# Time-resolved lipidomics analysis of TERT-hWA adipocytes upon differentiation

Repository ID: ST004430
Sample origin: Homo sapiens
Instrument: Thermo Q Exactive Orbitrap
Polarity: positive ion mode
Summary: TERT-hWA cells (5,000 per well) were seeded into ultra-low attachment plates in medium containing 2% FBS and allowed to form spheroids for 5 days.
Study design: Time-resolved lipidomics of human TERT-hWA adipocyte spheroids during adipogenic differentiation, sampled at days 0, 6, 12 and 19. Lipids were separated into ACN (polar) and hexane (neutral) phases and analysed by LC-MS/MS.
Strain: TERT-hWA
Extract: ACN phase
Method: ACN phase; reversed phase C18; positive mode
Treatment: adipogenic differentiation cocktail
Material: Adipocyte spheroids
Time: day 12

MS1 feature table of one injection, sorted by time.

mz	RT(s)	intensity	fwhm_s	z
460.306	1716	5.8e4	32	-
405.264	1719	6.1e4	32	-
378.322	1719	6.0e4	16	-
592.821	1719	5.3e4	24	-
462.147	1719	5.2e4	21	-
300.202	1722	1.5e5	855	-
283.116	1722	1.2e5	682	-
422.290	1722	9.2e4	767	-
276.181	1722	7.7e4	688	-
332.897	1722	7.6e4	304	-
326.254	1722	6.6e4	24	-
284.331	1722	6.4e4	76	-
416.374	1722	6.2e4	53	-
256.163	1722	5.3e4	19	-
263.164	1722	5.2e4	24	-
586.454	1722	5.0e4	16	-
323.183	1722	4.5e4	24	-
292.176	1724	5.6e4	16	-
290.277	1724	5.5e4	40	-
384.347	1724	5.2e4	29	-
364.234	1727	8.9e4	523	-
256.176	1727	8.5e4	996	-
365.346	1727	5.7e4	24	-
456.230	1727	5.7e4	37	-
311.295	1727	5.6e4	47	-
478.927	1727	5.1e4	34	-
374.064	1727	5.1e4	37	-
478.179	1729	9.9e4	762	-
357.919	1729	7.7e4	367	-
289.178	1729	7.2e4	161	-
297.279	1729	6.9e4	486	-
628.194	1729	5.5e4	40	-
305.245	1729	4.9e4	21	-
300.254	1729	4.7e4	29	-
252.998	1732	1.6e5	653	-
274.882	1732	1.2e5	842	-
280.176	1732	5.1e4	45	-
257.175	1735	7.1e4	351	-
303.985	1735	6.6e4	320	-
351.178	1735	6.6e4	264	-
468.816	1737	7.5e4	483	-
269.075	1737	6.3e4	58	-
428.199	1740	1.6e5	672	-
343.173	1740	1.1e5	624	-
774.274	1740	7.1e4	132	-
334.295	1740	5.2e4	34	-
410.940	1740	4.7e4	29	-
285.169	1743	7.9e4	719	-
310.223	1743	7.4e4	1004	-
750.794	1743	6.1e4	29	-
278.160	1743	5.6e4	18	-
369.298	1743	5.0e4	69	-
341.267	1743	4.9e4	29	-
304.212	1745	6.4e4	66	-
291.157	1745	5.7e4	105	-
560.522	1745	5.6e4	34	-
524.396	1745	5.4e4	63	-
325.293	1745	5.4e4	76	-
477.333	1745	5.4e4	16	-
268.176	1748	8.6e4	725	-
563.822	1748	6.1e4	26	-
585.476	1748	5.0e4	16	-
258.207	1751	5.4e4	69	-
398.888	1753	1.7e5	433	-
311.221	1753	7.1e4	834	-
283.176	1753	6.1e4	90	-
297.206	1753	5.4e4	21	-
253.180	1756	1.8e5	773	-
269.175	1756	1.2e5	706	-
330.264	1756	6.6e4	179	-
286.165	1756	6.4e4	66	-
336.238	1756	6.0e4	76	-
357.204	1756	5.0e4	18	-
262.165	1758	1.2e5	794	-
252.189	1758	1.0e5	889	-
285.243	1758	7.8e4	438	-
399.250	1758	7.4e4	1047	-
416.374	1761	6.1e4	37	-
374.218	1761	5.0e4	58	-
268.199	1764	5.1e4	53	-
688.522	1764	4.6e4	21	-
276.262	1766	5.9e4	37	-
493.895	1766	5.4e4	21	-
273.139	1766	5.1e4	79	-
560.424	1766	4.9e4	24	-
498.401	1769	7.4e4	333	-
456.230	1769	5.9e4	26	-
281.100	1769	5.7e4	76	-
429.844	1769	5.3e4	34	-
476.419	1769	4.7e4	29	-
380.280	1772	1.3e5	592	-
333.300	1772	1.1e5	1044	-
479.394	1772	1.0e5	571	-
352.234	1772	6.7e4	105	-
344.035	1772	6.1e4	47	-
301.988	1774	6.8e4	357	-
478.927	1774	6.1e4	45	-
339.178	1774	6.0e4	267	-
477.333	1774	5.0e4	10	-
441.211	1777	7.3e4	283	-
306.243	1777	6.9e4	277	-
405.264	1777	6.1e4	37	-
307.304	1777	5.9e4	61	-
402.358	1777	5.5e4	32	-
334.295	1777	5.5e4	21	-
378.213	1779	1.4e5	682	-
304.176	1779	1.2e5	640	-
320.243	1779	7.8e4	478	-
311.295	1779	5.8e4	26	-
286.274	1779	5.0e4	16	-
307.152	1779	5.0e4	82	-
366.264	1782	1.2e5	573	-
346.032	1782	5.6e4	42	-
329.158	1785	1.7e5	791	-
327.178	1785	1.3e5	661	-
313.274	1785	1.1e5	648	-
369.298	1785	5.8e4	11	-
585.476	1785	5.7e4	24	-
328.248	1785	5.1e4	24	-
374.217	1785	4.6e4	24	-
369.888	1787	1.7e5	937	-
297.169	1787	9.0e4	717	-
276.217	1787	6.3e4	224	-
409.373	1790	9.5e4	911	-
293.136	1793	8.4e4	844	-
563.371	1793	5.7e4	34	-
585.450	1793	5.6e4	87	-
293.196	1795	9.7e4	799	-
322.296	1795	5.9e4	63	-
286.165	1795	5.0e4	26	-
295.116	1798	1.2e5	685	-
646.460	1798	5.8e4	76	-
659.514	1798	5.5e4	24	-
555.177	1801	5.8e4	47	-
279.143	1801	5.2e4	42	-
372.066	1801	4.6e4	29	-
538.801	1803	5.6e4	95	-
274.165	1806	1.6e5	783	-
260.194	1806	9.5e4	547	-
456.230	1806	6.1e4	140	-
665.461	1806	5.8e4	58	-
405.264	1806	5.5e4	16	-
356.279	1809	1.5e5	722	-
453.399	1809	1.1e5	717	-
513.420	1809	9.3e4	741	-
327.382	1809	6.0e4	119	-
328.248	1809	5.6e4	42	-
283.175	1811	7.4e4	53	-
329.211	1811	4.8e4	40	-
425.907	1814	6.8e4	349	-
323.182	1814	5.2e4	40	-
292.176	1814	4.7e4	24	-
302.197	1817	1.1e5	1353	-
464.293	1817	7.7e4	659	-
319.284	1817	6.7e4	56	-
400.885	1817	6.2e4	182	-
527.436	1819	1.4e5	1052	-
420.260	1819	8.1e4	648	-
309.284	1819	6.5e4	874	-
477.333	1819	5.6e4	32	-
261.131	1822	6.8e4	124	-
374.327	1822	6.6e4	468	-
267.269	1822	6.0e4	119	-
774.275	1822	6.0e4	66	-
307.152	1822	5.3e4	50	-
253.142	1824	1.2e5	802	-
602.851	1824	1.1e5	444	-
567.893	1824	5.6e4	34	-
560.522	1824	5.6e4	61	-
265.105	1827	7.6e4	677	-
284.222	1827	5.4e4	37	-
414.313	1830	1.6e5	536	-
341.930	1830	8.0e4	425	-
463.132	1830	6.8e4	166	-
279.194	1830	6.3e4	137	-
330.264	1830	6.0e4	56	-
646.460	1830	6.0e4	34	-
568.325	1830	5.4e4	19	-
284.331	1830	5.3e4	29	-
311.295	1830	5.0e4	19	-
307.190	1832	5.6e4	11	-
336.238	1832	5.6e4	58	-
258.207	1832	4.8e4	16	-
352.248	1835	1.3e5	571	-
288.181	1835	1.2e5	794	-
257.211	1835	5.5e4	24	-
412.854	1838	1.6e5	1264	-
251.126	1838	1.3e5	786	-
555.466	1838	7.2e4	235	-
832.242	1838	6.6e4	143	-
310.200	1838	6.4e4	26	-
468.873	1838	6.2e4	40	-
280.176	1838	5.8e4	19	-
322.223	1838	5.8e4	26	-
478.927	1838	5.8e4	130	-
362.227	1838	5.6e4	50	-
274.171	1838	4.9e4	19	-
384.208	1840	1.6e5	1079	-
429.262	1840	1.3e5	996	-
265.180	1840	1.3e5	621	-
402.358	1840	6.1e4	87	-
410.940	1840	6.0e4	61	-
388.860	1840	5.6e4	50	-
395.357	1843	1.3e5	1031	-
309.228	1843	1.2e5	1028	-
276.145	1843	6.8e4	164	-
456.848	1843	6.2e4	45	-
357.204	1843	6.1e4	66	-
305.172	1843	5.9e4	116	-
300.114	1843	5.4e4	34	-
466.876	1846	1.6e5	412	-
331.224	1846	1.0e5	927	-
283.226	1846	8.0e4	983	-
400.297	1846	7.9e4	428	-
290.953	1846	5.1e4	34	-
369.298	1846	5.0e4	66	-
301.164	1848	6.7e4	190	-
585.477	1848	6.1e4	32	-
688.522	1848	5.9e4	40	-
285.965	1851	1.2e5	436	-
258.170	1851	7.2e4	1135	-
305.245	1851	6.8e4	100	-
588.553	1851	6.3e4	29	-
315.150	1854	8.7e4	505	-
257.100	1854	8.6e4	802	-
320.872	1854	5.9e4	32	-
524.396	1854	5.5e4	24	-
306.943	1856	1.5e5	367	-
400.233	1856	1.0e5	584	-
381.189	1856	1.0e5	688	-
497.398	1856	7.5e4	306	-
613.184	1856	7.0e4	174	-
568.325	1856	5.9e4	13	-
524.835	1856	5.5e4	29	-
748.855	1856	5.4e4	34	-
409.220	1856	4.4e4	18	-
672.526	1859	7.0e4	122	-
538.146	1859	6.5e4	306	-
563.371	1859	6.0e4	40	-
311.295	1859	5.9e4	95	-
439.872	1859	5.8e4	37	-
330.191	1859	4.8e4	29	-
469.394	1861	1.0e5	900	-
455.314	1861	8.0e4	945	-
470.813	1861	7.3e4	82	-
325.163	1864	1.5e5	788	-
322.296	1864	6.1e4	48	-
352.234	1864	6.0e4	87	-
277.216	1864	4.7e4	21	-
628.500	1867	1.1e5	754	-
351.330	1867	1.0e5	871	-
306.243	1867	6.7e4	119	-
344.186	1867	6.3e4	29	-
281.136	1869	9.7e4	794	-
381.341	1869	6.1e4	491	-
429.319	1869	6.0e4	21	-
341.267	1869	6.0e4	19	-
392.229	1872	6.9e4	396	-
284.331	1872	6.8e4	26	-
353.194	1872	5.8e4	77	-
284.994	1875	1.4e5	584	-
394.301	1875	1.1e5	296	-
399.200	1875	8.1e4	640	-
601.472	1875	6.2e4	77	-
416.374	1875	6.1e4	61	-
400.885	1875	6.0e4	114	-
367.210	1875	5.9e4	50	-
272.150	1877	1.7e5	659	-
293.173	1877	1.3e5	812	-
585.450	1877	6.1e4	103	-
371.101	1877	5.4e4	42	-
283.176	1880	5.9e4	21	-
283.152	1883	1.5e5	759	-
251.164	1883	1.1e5	937	-
278.269	1883	7.2e4	1031	-
665.461	1883	6.6e4	82	-
628.194	1883	6.0e4	90	-
415.273	1885	1.7e5	1218	-
317.136	1885	9.4e4	781	-
279.180	1885	6.5e4	521	-
624.931	1885	6.2e4	24	-
346.032	1885	5.2e4	37	-
337.235	1888	9.6e4	836	-
670.838	1888	8.2e4	238	-
305.245	1888	6.5e4	69	-
387.136	1888	6.2e4	209	-
563.822	1888	6.1e4	24	-
646.460	1888	5.6e4	32	-
339.142	1891	1.3e5	751	-
293.210	1891	8.2e4	794	-
604.790	1891	5.4e4	29	-
260.186	1893	1.6e5	765	-
344.866	1893	1.4e5	975	-
367.173	1893	9.9e4	696	-
326.254	1893	6.0e4	180	-
253.216	1896	9.1e4	873	-
267.232	1896	6.3e4	66	-
298.246	1896	6.2e4	206	-
268.199	1896	5.7e4	16	-
546.832	1899	1.8e5	240	-
297.131	1899	1.2e5	672	-
338.232	1899	8.7e4	513	-
702.537	1899	6.7e4	754	-
355.173	1899	6.3e4	174	-
524.396	1899	5.7e4	21	-
359.859	1899	5.6e4	37	-
353.230	1899	5.5e4	50	-
568.325	1899	5.3e4	13	-
374.063	1899	4.9e4	53	-
584.474	1901	1.6e5	988	-
644.495	1901	1.1e5	659	-
750.794	1901	9.3e4	193	-
557.446	1901	8.0e4	1015	-
310.201	1901	6.7e4	40	-
536.803	1901	6.3e4	211	-
272.259	1901	6.3e4	53	-
307.152	1901	6.1e4	32	-
291.157	1901	5.9e4	45	-
267.269	1901	5.5e4	77	-
279.194	1901	5.5e4	55	-
524.835	1901	5.4e4	29	-
427.246	1904	6.1e4	26	-
261.131	1904	5.9e4	29	-
538.800	1904	5.7e4	61	-
688.522	1904	5.2e4	19	-
316.212	1906	6.6e4	462	-
439.872	1906	5.9e4	40	-
327.142	1909	1.8e5	802	-
341.157	1909	1.6e5	733	-
534.863	1909	1.3e5	428	-
308.941	1909	1.3e5	372	-
383.169	1909	8.6e4	539	-
752.792	1909	6.8e4	103	-
372.066	1909	5.4e4	90	-
273.139	1909	4.5e4	16	-
251.201	1912	1.3e5	680	-
344.105	1912	1.3e5	1320	-
616.816	1912	9.3e4	230	-
319.284	1912	8.0e4	90	-
365.194	1912	6.5e4	82	-
290.953	1912	5.7e4	45	-
659.514	1912	5.5e4	29	-
285.131	1914	1.7e5	751	-
641.838	1914	9.3e4	269	-
311.184	1914	8.9e4	746	-
774.274	1914	5.7e4	53	-
328.249	1914	5.2e4	21	-
307.189	1914	5.1e4	42	-
299.147	1917	1.7e5	714	-
325.199	1917	1.1e5	619	-
309.168	1917	9.1e4	738	-
274.189	1917	8.3e4	722	-
286.202	1917	8.2e4	119	-
777.813	1917	8.0e4	116	-
588.553	1917	6.8e4	87	-
349.237	1917	6.2e4	103	-
322.296	1917	6.1e4	42	-
563.822	1917	5.7e4	24	-
585.477	1917	5.3e4	69	-
253.121	1917	4.8e4	26	-
313.162	1920	1.6e5	828	-
573.851	1920	1.2e5	256	-
305.172	1920	6.5e4	53	-
352.234	1920	6.3e4	55	-
563.371	1920	5.5e4	77	-
350.218	1920	5.1e4	29	-
389.112	1920	4.9e4	29	-
257.211	1920	4.9e4	24	-
468.873	1920	4.8e4	34	-
385.184	1922	1.3e5	714	-
818.781	1922	7.6e4	145	-
252.051	1922	6.5e4	420	-
289.178	1922	6.3e4	95	-
286.908	1925	1.1e5	1031	-
385.154	1925	1.0e5	306	-
454.293	1925	7.8e4	288	-
626.213	1925	7.4e4	151	-
279.180	1925	6.5e4	53	-
407.279	1925	6.3e4	42	-
281.174	1928	1.7e5	1119	-
295.152	1928	1.3e5	922	-
323.147	1928	1.2e5	844	-
750.559	1928	7.9e4	489	-
560.522	1928	6.0e4	74	-
536.861	1928	5.8e4	26	-
300.181	1928	5.6e4	95	-
462.147	1928	5.2e4	18	-
305.253	1930	1.3e5	430	-
709.826	1930	7.5e4	185	-
538.164	1930	6.4e4	48	-
493.894	1930	5.9e4	32	-
346.032	1930	5.4e4	18	-
391.311	1930	5.1e4	45	-
397.184	1933	8.7e4	727	-
601.472	1933	5.9e4	37	-
614.819	1935	1.5e5	230	-
480.841	1935	1.4e5	1250	-
420.969	1935	1.1e5	251	-
377.327	1935	7.7e4	1041	-
279.121	1935	7.3e4	669	-
